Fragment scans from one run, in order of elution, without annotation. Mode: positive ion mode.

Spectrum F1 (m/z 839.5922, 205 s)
m/z 133.0916:2.1; 177.1163:2.6; 355.2754:12.3; 356.2789:4.8; 373.2840:6.9; 428.2842:2.7; 429.2765:30.1; 430.2801:11.4; 431.2923:100.0; 432.2950:24.1; 433.2965:4.5; 449.3043:14.9; 450.3078:4.7.

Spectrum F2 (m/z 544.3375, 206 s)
m/z 124.0831:14.2; 133.0886:27.2; 136.0419:17.3; 145.1039:14.1; 147.1195:15.1; 154.0525:23.0; 157.1054:13.2; 159.1194:22.4; 161.1356:13.2; 171.1206:13.0; 173.1365:11.1; 177.1160:13.0; 185.1360:16.6; 189.1302:13.9; 197.1346:10.7; 199.1525:25.2; 209.1347:12.9; 211.1525:11.1; 213.1682:25.0; 218.0856:29.3; 223.1517:13.0; 227.1469:21.3; 227.1844:16.5; 236.0961:74.7; 239.1853:11.6; 241.1978:14.8; 255.1795:12.2; 295.2474:20.8; 319.2473:40.8; 320.2517:12.4; 337.2590:100.0; 338.2619:32.1; 355.2719:12.4; 409.1898:16.6; 490.3041:94.4; 491.3067:25.1.

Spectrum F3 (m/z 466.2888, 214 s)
m/z 107.0789:11.1; 145.0915:13.0; 147.1073:13.5; 157.0904:11.6; 158.0717:31.7; 159.1080:17.1; 161.1224:12.6; 171.1052:12.8; 183.1069:8.7; 185.1215:12.5; 199.1373:26.7; 200.1384:10.4; 201.1505:9.4; 209.1204:37.8; 211.1357:16.7; 213.1505:41.3; 215.1663:10.8; 223.1339:11.5; 225.1502:11.3; 227.1284:42.5; 227.1645:26.7; 229.1444:10.3; 237.1506:8.8; 239.1640:8.4; 241.1824:15.0; 243.1578:11.0; 254.1841:8.6; 295.2219:11.2; 319.2227:48.2; 320.2269:15.2; 337.2332:84.7; 338.2365:28.4; 412.2605:100.0; 413.2627:30.5; 414.2625:8.7; 430.2710:12.0.

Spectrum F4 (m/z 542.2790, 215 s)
m/z 102.0598:37.5; 109.0934:23.6; 133.0765:52.1; 136.0298:29.9; 147.1041:28.3; 149.1244:27.7; 154.0398:25.0; 159.1060:25.0; 163.1022:31.6; 175.1380:28.9; 177.1030:35.3; 185.1187:38.9; 196.0706:28.7; 197.1228:33.0; 199.1369:32.4; 211.1362:34.0; 213.1487:32.6; 218.0706:34.8; 225.1539:33.8; 227.1301:30.9; 227.1691:47.3; 236.0770:60.6; 243.1205:30.5; 277.0728:34.4; 277.1765:28.9; 293.2085:25.6; 307.2244:91.6; 308.2263:44.5; 319.2191:68.7; 325.2332:43.2; 335.2175:44.1; 337.2337:77.1; 353.2252:100.0; 389.2492:25.8; 490.2667:32.6; 491.2691:26.9.

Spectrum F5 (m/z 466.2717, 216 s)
m/z 105.0613:12.1; 119.0735:14.0; 158.0661:33.3; 159.1000:18.9; 161.1163:13.4; 171.0995:13.5; 173.1165:16.6; 183.1009:11.6; 184.0844:13.0; 185.1119:12.1; 198.0893:14.1; 199.1292:43.3; 209.1131:33.4; 211.1273:31.4; 213.1422:36.9; 214.1460:12.9; 223.1248:16.0; 225.1419:27.1; 227.1210:34.5; 227.1576:40.0; 229.1377:16.1; 237.1429:20.7; 241.1352:13.3; 241.1709:19.2; 293.1920:16.3; 295.1796:12.5; 295.2137:17.4; 319.2097:56.4; 320.2137:17.8; 337.2194:100.0; 338.2215:23.4; 339.2278:14.7; 406.1370:12.6; 412.2439:97.2; 413.2476:37.6; 430.2533:15.5.

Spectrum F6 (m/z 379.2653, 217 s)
m/z 117.0590:20.7; 119.0746:13.2; 123.0693:12.8; 123.1070:17.2; 133.0544:18.8; 135.0694:15.4; 147.0688:32.7; 149.0469:23.0; 149.0847:15.9; 151.0611:17.0; 157.0883:17.1; 161.0824:17.9; 163.0626:35.0; 165.0770:14.3; 171.0662:16.3; 171.1017:36.2; 175.0625:43.2; 175.0976:16.1; 187.0623:13.7; 187.0974:23.8; 189.0767:17.0; 189.1136:17.0; 199.0982:15.8; 203.0886:22.4; 204.0912:18.2; 215.0530:16.1; 227.1595:26.8; 245.1696:42.3; 246.1734:14.7; 255.1529:17.8; 273.1637:26.3; 290.1875:21.5; 344.2307:69.0; 345.2343:15.3; 361.2552:100.0; 362.2603:22.7.

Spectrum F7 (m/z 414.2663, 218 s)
m/z 95.0809:9.9; 107.0771:22.4; 119.0743:9.7; 121.0923:10.2; 126.1152:11.8; 132.0028:21.4; 133.0905:16.0; 147.1056:19.9; 149.1212:17.8; 159.1003:11.3; 161.1174:20.9; 164.0943:15.7; 175.1348:11.4; 177.1120:21.0; 181.0937:15.9; 184.1021:21.4; 187.0627:40.0; 201.1492:20.9; 204.1756:10.9; 215.1636:15.9; 229.1391:10.3; 230.1044:54.7; 233.2038:10.2; 234.1126:15.7; 237.0970:12.3; 250.1594:9.9; 252.9968:10.3; 277.1963:9.9; 289.1245:14.5; 302.1178:14.1; 331.1929:10.7; 348.1708:30.8; 366.1893:10.9; 366.9829:10.2; 370.1527:10.3; 412.2879:100.0.

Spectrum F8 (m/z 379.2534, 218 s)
m/z 95.0786:15.1; 105.0617:29.0; 117.0593:14.2; 119.0740:13.9; 123.1029:14.7; 135.0990:17.0; 141.0559:21.4; 147.0651:40.9; 151.0595:14.5; 157.0831:15.8; 158.0871:14.9; 161.0797:35.1; 161.1117:15.7; 163.0594:27.1; 164.0578:15.1; 164.0874:19.8; 175.0559:25.1; 175.0937:20.1; 180.0828:16.5; 185.0751:19.8; 187.0547:22.0; 200.0876:16.7; 203.0833:18.3; 213.1022:15.4; 217.0945:14.4; 245.1629:44.3; 246.1642:22.7; 255.1468:22.8; 273.1551:36.3; 290.1825:19.6; 326.2105:22.0; 331.1727:14.9; 344.2207:100.0; 345.2232:34.6; 361.2435:59.5; 362.2501:29.2.

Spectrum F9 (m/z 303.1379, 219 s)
m/z 103.0421:8.5; 120.0658:7.2; 121.0746:7.5; 124.0648:12.4; 131.0332:8.8; 138.0772:5.8; 148.0600:10.2; 166.0679:8.7; 169.0439:7.1; 170.0505:7.0; 171.0579:5.4; 172.0871:6.0; 175.0561:8.1; 180.0819:15.1; 183.0808:6.0; 198.1057:8.6; 199.1174:6.9; 200.1069:7.9; 213.0771:9.6; 214.0851:8.4; 215.0930:21.5; 215.1326:9.2; 216.1205:7.3; 224.0976:6.2; 226.0966:8.2; 227.0969:8.2; 228.0947:13.1; 229.1074:12.3; 230.1156:14.7; 240.1106:8.6; 241.1073:6.5; 242.1196:6.0; 243.1219:100.0; 244.1259:27.9; 286.1253:5.9; 303.1383:14.8.

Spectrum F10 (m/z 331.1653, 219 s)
m/z 107.0751:71.7; 109.0881:41.4; 119.0691:44.8; 121.0856:31.4; 131.0709:33.1; 133.0843:38.6; 142.0844:31.0; 145.0832:100.0; 147.0997:30.3; 157.0829:35.2; 159.0986:32.1; 165.9965:30.7; 171.0960:34.1; 173.1188:35.2; 179.9734:36.5; 185.1160:29.3; 189.9922:37.2; 191.9745:32.8; 197.9858:32.1; 231.9650:31.4; 238.0171:32.8; 240.0955:64.8; 265.0932:42.7; 271.0357:37.6; 274.1014:95.5; 283.1027:51.4; 288.0191:29.7; 292.1105:94.1; 299.1044:76.9; 304.0907:30.3; 306.0320:31.7; 312.0802:35.9; 322.0924:37.9.

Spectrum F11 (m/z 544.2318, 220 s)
m/z 133.0766:7.6; 136.0156:11.6; 145.0756:11.0; 147.0907:8.0; 154.0228:9.7; 157.0741:8.3; 159.0887:13.8; 161.1036:8.3; 175.1167:6.1; 183.0843:5.6; 185.0995:9.6; 189.0937:6.3; 192.0323:6.3; 197.0965:5.8; 199.1133:20.7; 209.0958:14.7; 211.1107:9.8; 213.1262:21.1; 218.0434:15.3; 225.1239:7.9; 227.1033:25.9; 227.1395:14.3; 229.1187:6.0; 236.0503:39.6; 241.1161:6.8; 241.1530:8.8; 293.1749:7.4; 295.1895:12.6; 319.1861:37.5; 320.1889:9.6; 337.1933:79.2; 338.1953:19.8; 490.2094:100.0; 491.2118:33.3; 492.2132:7.9; 508.2147:7.6.

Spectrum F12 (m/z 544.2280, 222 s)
m/z 119.0630:7.1; 136.0137:13.1; 145.0744:11.7; 147.0903:10.4; 154.0215:9.9; 157.0721:9.6; 159.0875:17.3; 173.1008:7.4; 185.0984:11.1; 187.1132:6.5; 192.0304:7.6; 199.1112:19.6; 201.1258:6.7; 208.0221:6.8; 209.0946:14.2; 211.1098:9.0; 213.1247:23.9; 218.0413:19.4; 223.1062:9.8; 225.1218:8.6; 227.1016:22.8; 227.1369:14.7; 229.1149:6.3; 236.0491:35.2; 241.1150:7.3; 241.1511:8.6; 276.0724:6.6; 293.1723:9.8; 295.1870:11.7; 319.1836:42.8; 320.1871:10.5; 337.1908:83.4; 338.1942:22.1; 490.2058:100.0; 491.2081:36.5; 508.2125:6.8.

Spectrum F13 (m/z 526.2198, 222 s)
m/z 102.0501:25.7; 113.0373:25.0; 117.0176:30.9; 124.0560:91.7; 126.0323:20.7; 131.0466:28.1; 133.0625:100.0; 138.0053:20.9; 139.0269:29.5; 144.0529:29.1; 146.0664:64.6; 147.0099:20.7; 151.8773:20.5; 152.0300:30.9; 159.0874:22.5; 160.0580:20.0; 161.0333:27.9; 161.1032:27.0; 171.0584:19.8; 173.1046:35.1; 174.0402:39.6; 177.0797:47.1; 190.0458:19.8; 213.1257:49.1; 218.0507:21.6; 231.0358:22.5; 251.0333:38.1; 353.1827:25.2; 371.1849:23.6; 375.1366:21.4; 402.1265:20.7; 408.1714:22.5; 439.1307:23.9; 443.1131:25.2; 504.1687:24.1; 524.2339:20.3.

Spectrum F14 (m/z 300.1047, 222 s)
m/z 103.0367:3.9; 112.0546:10.3; 115.0335:6.4; 123.0215:5.1; 131.0248:14.0; 131.0656:3.4; 134.0701:3.1; 138.0644:13.9; 141.0446:76.3; 142.0482:13.2; 147.0164:8.4; 149.0329:9.1; 152.0787:4.7; 162.9976:3.3; 164.0760:4.3; 166.0555:3.6; 168.0266:3.7; 169.0338:100.0; 170.0370:21.2; 173.0278:8.7; 175.0444:5.4; 187.0407:21.0; 189.0033:3.4; 197.0235:39.5; 198.0291:4.7; 199.0972:3.1; 215.0305:33.8; 215.0760:7.1; 215.1144:3.7; 216.0334:10.0; 228.0875:3.1; 229.0962:3.1; 241.1283:3.2; 243.1046:17.5; 257.1249:3.2; 270.0809:3.3.

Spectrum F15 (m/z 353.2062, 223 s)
m/z 128.0478:29.8; 143.0685:70.2; 144.0740:37.7; 145.0842:48.8; 155.0672:21.0; 157.0834:55.7; 169.0812:50.0; 170.0896:25.8; 171.0978:29.3; 181.0803:20.3; 183.0953:54.7; 184.1006:22.1; 185.1107:59.9; 196.1017:30.1; 197.1066:20.6; 199.1264:21.7; 209.1070:100.0; 210.1134:23.3; 211.1213:17.9; 223.1235:18.6; 225.1375:46.7; 227.1151:41.4; 235.1198:95.8; 236.1228:25.8; 245.1237:59.7; 249.1355:17.9; 253.1287:76.3; 261.1344:25.9; 271.1375:67.8; 285.1502:17.6; 297.1527:43.4; 298.1545:18.2; 311.1634:17.4; 317.1883:45.9; 335.1963:27.1; 353.2056:35.9.

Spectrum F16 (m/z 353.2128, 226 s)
m/z 99.0721:22.7; 143.0702:43.7; 145.0878:70.4; 155.0719:63.0; 157.0852:54.5; 159.1041:19.2; 168.0771:21.9; 169.0852:51.6; 170.0953:38.7; 171.0997:21.4; 183.0981:100.0; 184.1051:20.6; 185.0780:20.3; 185.1130:85.8; 197.1126:23.2; 199.1290:55.4; 200.1339:21.2; 207.0919:22.3; 209.1123:48.4; 210.1160:33.5; 211.1234:21.2; 225.1415:73.1; 227.1207:56.2; 235.1264:87.6; 245.1279:42.2; 253.1350:53.2; 259.1438:23.2; 261.1369:22.5; 263.1542:20.8; 267.1479:19.9; 271.1409:35.9; 285.1581:31.5; 297.1578:34.6; 317.1962:27.1; 335.2036:26.1; 353.2122:51.2.

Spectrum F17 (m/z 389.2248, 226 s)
m/z 119.0710:14.7; 133.0856:22.5; 135.0658:14.9; 143.0699:27.5; 145.0848:27.7; 147.1011:16.1; 157.0851:25.5; 159.0997:20.9; 169.0820:25.5; 171.0961:18.5; 175.0920:19.1; 183.0952:21.9; 184.1016:14.1; 185.1126:25.2; 187.0905:14.8; 197.1094:31.3; 199.1243:20.7; 209.1078:33.9; 215.1166:16.2; 223.1228:21.4; 225.1406:20.6; 227.1178:31.4; 229.1367:17.4; 235.1195:21.1; 241.1300:27.6; 243.1098:26.2; 243.1463:21.5; 245.1268:21.2; 263.1505:14.3; 307.2040:16.0; 317.1908:32.6; 335.1989:87.6; 336.2023:21.6; 353.2062:100.0; 354.2124:26.9; 371.2164:35.0.

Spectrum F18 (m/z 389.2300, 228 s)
m/z 133.0874:48.7; 143.0718:29.1; 145.0893:26.3; 155.0706:34.6; 157.0841:35.2; 159.1005:42.5; 169.0847:30.4; 175.0940:25.0; 181.0853:29.8; 183.1013:42.0; 193.1020:30.8; 197.1170:28.9; 199.1319:31.1; 205.1028:23.0; 209.1104:38.2; 211.1288:35.5; 212.1319:22.6; 213.1427:41.7; 215.1205:22.3; 225.1416:26.0; 227.1180:37.4; 229.1361:30.1; 235.1219:26.1; 237.1420:21.5; 239.1181:21.9; 241.1389:24.6; 243.1149:31.2; 253.1313:27.8; 271.1427:46.4; 297.1557:37.3; 311.1704:31.4; 317.1947:38.6; 335.2035:98.3; 353.2125:100.0; 354.2171:36.2; 371.2195:36.3.

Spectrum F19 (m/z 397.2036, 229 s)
m/z 98.0876:54.4; 108.0756:59.8; 110.0580:54.4; 124.9763:56.2; 129.0576:54.4; 130.0627:84.8; 130.9682:65.2; 132.0372:55.4; 138.1046:65.2; 149.0434:63.4; 157.0854:99.1; 164.1432:54.4; 179.0247:75.0; 180.9981:58.9; 190.8929:54.4; 209.1319:61.6; 217.0643:56.2; 224.1167:57.1; 239.2725:55.4; 243.0567:83.1; 248.9174:57.1; 251.1489:54.4; 259.1429:82.1; 260.1473:100.0; 266.1654:54.4; 269.9044:57.1; 279.1516:58.9; 283.1443:64.3; 301.0101:59.8; 303.1536:74.1; 321.1762:55.4; 327.0806:56.2; 328.0699:58.9; 337.1393:55.4; 343.0481:54.4; 395.1122:78.6.

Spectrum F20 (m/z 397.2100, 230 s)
m/z 134.0939:66.1; 151.0609:50.4; 156.8764:59.5; 160.1119:66.9; 162.0772:54.5; 170.8989:50.4; 170.9821:53.7; 171.1057:50.4; 184.0329:60.4; 187.1360:58.7; 189.1481:66.1; 196.0662:57.0; 197.0248:52.9; 201.1438:85.9; 207.0366:53.7; 212.0545:58.7; 214.1408:100.0; 216.8924:52.9; 219.1559:57.0; 233.0121:50.4; 239.0153:53.7; 240.0736:56.2; 241.0447:66.9; 249.0879:50.4; 254.1320:53.7; 257.0560:54.5; 259.1519:83.4; 284.2104:52.9; 287.0826:73.5; 307.1328:52.9; 309.9783:59.5; 317.1974:55.4; 332.9284:62.8; 339.1975:66.9; 368.0986:54.5; 381.1786:51.2.

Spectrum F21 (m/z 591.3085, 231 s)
m/z 89.0521:9.7; 102.0586:37.6; 124.0709:45.0; 133.0747:100.0; 134.0778:7.5; 138.0214:13.6; 139.0395:11.2; 145.0043:11.1; 146.0811:16.8; 152.0504:7.7; 155.0863:16.5; 156.0882:7.8; 168.0912:7.8; 174.0584:11.5; 175.0822:9.1; 177.0975:40.5; 182.0420:15.2; 188.0889:18.0; 190.1026:8.4; 196.0688:12.1; 204.0530:10.3; 219.1575:10.9; 221.1250:9.2; 233.0485:14.4; 240.0897:11.6; 254.1229:7.3; 262.1017:10.1; 277.0742:7.3; 303.1433:7.6; 343.1364:13.3; 349.1576:10.8; 393.1761:10.9; 411.1799:7.6; 437.1988:9.5; 481.2208:12.0; 555.2571:8.7.

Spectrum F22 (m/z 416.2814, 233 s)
m/z 105.0536:2.1; 109.0829:1.7; 114.0715:3.3; 121.0812:3.4; 124.0890:3.1; 126.1055:3.0; 127.1083:1.7; 133.0787:3.5; 135.0948:4.3; 145.0775:1.9; 147.0913:6.8; 149.1076:3.4; 152.0900:1.7; 157.0733:2.3; 159.0903:4.0; 161.1048:24.4; 162.1078:5.8; 170.0690:1.6; 173.1008:2.7; 175.1167:1.6; 185.1004:3.1; 199.1185:2.5; 200.1181:1.9; 214.1335:2.2; 217.0724:2.0; 230.0826:2.6; 255.1684:17.2; 256.1716:3.7; 273.1746:19.3; 274.1789:9.4; 370.1751:1.8; 371.1824:1.9; 398.2754:16.2; 399.2746:4.3; 400.2786:1.7; 416.2817:100.0.

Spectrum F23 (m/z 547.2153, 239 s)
m/z 102.0456:43.3; 105.0484:14.5; 124.0540:35.0; 131.0436:15.1; 133.0576:100.0; 136.0102:14.1; 146.0649:15.0; 147.0860:17.4; 149.0620:13.0; 154.0185:13.2; 157.0661:18.5; 159.0823:18.7; 161.0978:13.0; 171.0812:16.6; 173.0957:12.5; 177.0739:43.5; 185.0931:18.4; 199.1067:31.4; 200.1081:13.7; 209.0880:24.0; 213.1193:22.9; 218.0338:37.1; 221.0867:12.5; 225.1158:12.9; 227.0931:18.9; 227.1311:19.5; 236.0414:56.8; 241.1434:13.7; 276.0626:14.9; 295.1814:19.6; 319.1733:43.8; 320.1773:36.8; 337.1802:70.7; 338.1845:56.2; 490.1916:67.9; 491.1900:53.0.

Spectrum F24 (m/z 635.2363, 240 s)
m/z 102.0435:63.4; 111.0481:8.0; 117.0629:6.9; 124.0523:41.3; 131.0297:13.6; 133.0548:100.0; 134.0574:13.5; 137.0316:5.9; 137.9998:11.3; 144.0440:28.1; 146.0604:48.1; 147.0043:11.6; 155.0636:10.3; 157.0466:6.3; 160.0091:10.5; 166.0499:17.7; 168.0686:20.6; 174.0323:10.0; 175.0543:8.3; 177.0701:74.1; 180.0595:5.6; 188.0579:13.2; 190.0734:7.6; 196.0398:8.6; 210.0671:11.9; 212.0839:8.8; 221.0866:18.0; 243.0622:6.1; 277.0293:7.5; 284.0736:10.1; 321.0535:6.3; 345.0677:17.8; 507.1537:5.7; 544.0825:7.0; 569.1842:9.8; 613.1963:7.1.

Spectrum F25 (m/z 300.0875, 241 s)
m/z 91.0363:2.3; 103.0293:6.1; 112.0489:8.2; 115.0239:4.9; 123.0124:3.5; 131.0186:6.6; 134.0658:4.5; 138.0575:6.0; 141.0359:72.6; 142.0372:4.4; 143.0220:2.3; 145.0282:2.5; 147.0075:2.4; 148.0210:2.3; 149.0245:5.2; 151.0630:4.1; 152.0706:3.9; 155.0084:3.2; 155.9370:2.4; 164.0670:6.7; 168.0194:3.1; 169.0243:100.0; 170.0277:12.3; 171.0361:3.5; 173.0163:5.1; 175.1067:3.1; 187.0305:17.5; 189.0390:3.8; 197.0126:23.1; 198.0153:5.2; 207.0583:2.5; 214.9932:3.3; 215.0188:34.0; 216.0234:2.9; 232.0752:3.2; 300.0864:2.8.

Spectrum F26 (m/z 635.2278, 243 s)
m/z 102.0420:67.1; 111.0450:7.5; 113.0314:4.6; 115.0467:7.7; 117.0611:6.2; 124.0495:52.1; 131.0339:6.0; 133.0530:100.0; 134.0559:5.1; 137.0286:7.4; 137.9993:6.4; 144.0412:15.9; 146.0567:48.2; 147.0018:6.2; 149.0449:4.5; 155.0594:19.4; 159.0634:4.7; 160.0064:6.0; 166.0468:11.0; 168.0659:19.0; 174.0308:6.8; 175.0499:5.5; 177.0683:47.1; 178.0730:4.5; 182.0145:6.9; 188.0548:6.8; 190.0751:4.4; 199.0447:5.8; 201.0597:5.8; 204.0229:5.4; 219.0630:5.2; 221.0840:14.7; 233.0114:4.5; 284.0664:7.2; 345.0583:10.7; 349.0969:4.7.

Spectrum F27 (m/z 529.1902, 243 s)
m/z 102.0420:62.9; 115.0482:8.1; 117.0648:9.0; 124.0494:44.7; 131.0368:10.1; 133.0528:100.0; 134.0544:10.4; 137.9999:9.8; 142.0601:9.1; 144.0393:15.4; 144.9816:10.4; 146.0583:51.8; 147.0047:9.5; 152.0254:14.9; 155.0603:18.2; 157.0509:15.7; 165.0242:8.9; 168.0631:15.1; 174.0300:14.8; 177.0677:55.6; 177.0968:8.3; 178.0718:15.8; 182.0204:8.5; 185.0906:9.0; 196.0377:8.7; 204.0214:9.6; 221.0824:12.5; 233.0120:7.7; 277.0265:7.5; 295.1735:8.9; 314.0766:8.1; 331.0926:8.6; 393.1110:10.8; 404.1180:8.1; 464.1468:8.3; 481.1439:13.5.

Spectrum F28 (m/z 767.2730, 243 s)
m/z 102.0417:54.0; 113.0315:11.9; 117.0611:8.3; 124.0505:56.6; 131.0381:16.5; 133.0530:100.0; 134.0549:14.2; 137.9981:10.3; 144.0412:47.5; 146.0580:44.0; 151.0240:11.2; 155.0607:19.9; 157.0487:9.0; 164.0553:9.2; 166.0480:50.6; 168.0646:22.1; 175.0519:10.0; 177.0677:94.1; 178.0723:12.7; 188.0563:32.2; 199.0447:10.5; 199.0783:19.6; 201.0614:9.9; 204.0243:10.9; 210.0638:20.3; 221.0826:30.6; 226.0291:12.7; 231.0592:7.9; 232.0717:16.3; 243.0608:7.9; 287.0798:13.8; 375.1055:8.3; 419.1231:9.9; 463.1335:10.5; 595.1815:9.8; 613.1842:8.2.

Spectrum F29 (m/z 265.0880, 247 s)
m/z 105.0390:16.8; 107.0528:22.9; 131.0498:16.1; 140.9796:12.3; 145.0601:16.7; 156.9684:11.9; 157.0526:13.1; 158.9852:11.4; 160.0183:15.5; 160.0753:12.3; 163.0293:15.2; 166.0170:13.8; 166.9913:11.6; 169.0190:29.4; 170.0272:31.4; 171.0689:23.8; 176.0283:11.2; 177.0326:25.8; 178.9854:13.0; 183.0329:11.2; 184.0388:20.1; 184.9921:10.7; 187.0566:14.5; 188.0409:12.6; 190.0408:15.1; 191.0472:17.0; 194.0384:13.4; 196.0405:15.7; 199.0083:10.8; 199.0453:13.0; 203.0484:14.8; 206.0551:29.4; 215.0582:44.7; 224.0586:100.0; 233.0628:51.9; 242.0677:11.0.

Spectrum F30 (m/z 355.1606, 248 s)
m/z 105.0396:20.3; 107.0549:22.3; 119.0514:41.7; 121.0659:12.2; 131.0469:25.6; 133.0629:45.9; 135.0765:18.2; 145.0587:47.5; 147.0746:42.5; 157.0547:21.6; 159.0708:43.0; 161.0860:16.1; 169.0518:24.8; 171.0679:20.0; 173.0834:20.7; 183.0648:16.0; 185.0791:25.5; 187.0941:18.0; 197.0744:11.6; 199.0901:35.3; 201.1050:18.1; 211.0872:29.5; 213.1016:36.4; 225.0986:14.6; 227.0779:14.0; 227.1149:16.0; 229.0908:13.5; 239.1118:11.5; 241.1259:11.6; 245.0821:23.9; 247.0983:21.5; 254.1284:18.9; 255.1359:20.0; 259.0947:13.3; 261.1103:17.5; 355.1609:100.0.

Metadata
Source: Homo sapiens
Instrument: maXis
Preparation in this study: C18 reversed-phase LC-MS/MS, positive polarity, maXis instrument.
Method: C18 LC-MS/MS, positive mode, maXis
Clinical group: inflammatory bowel disease
Material: stool
Study: IBD Biobank Stool Samples - C18-LC-MS/MS Positive Polarity
Repository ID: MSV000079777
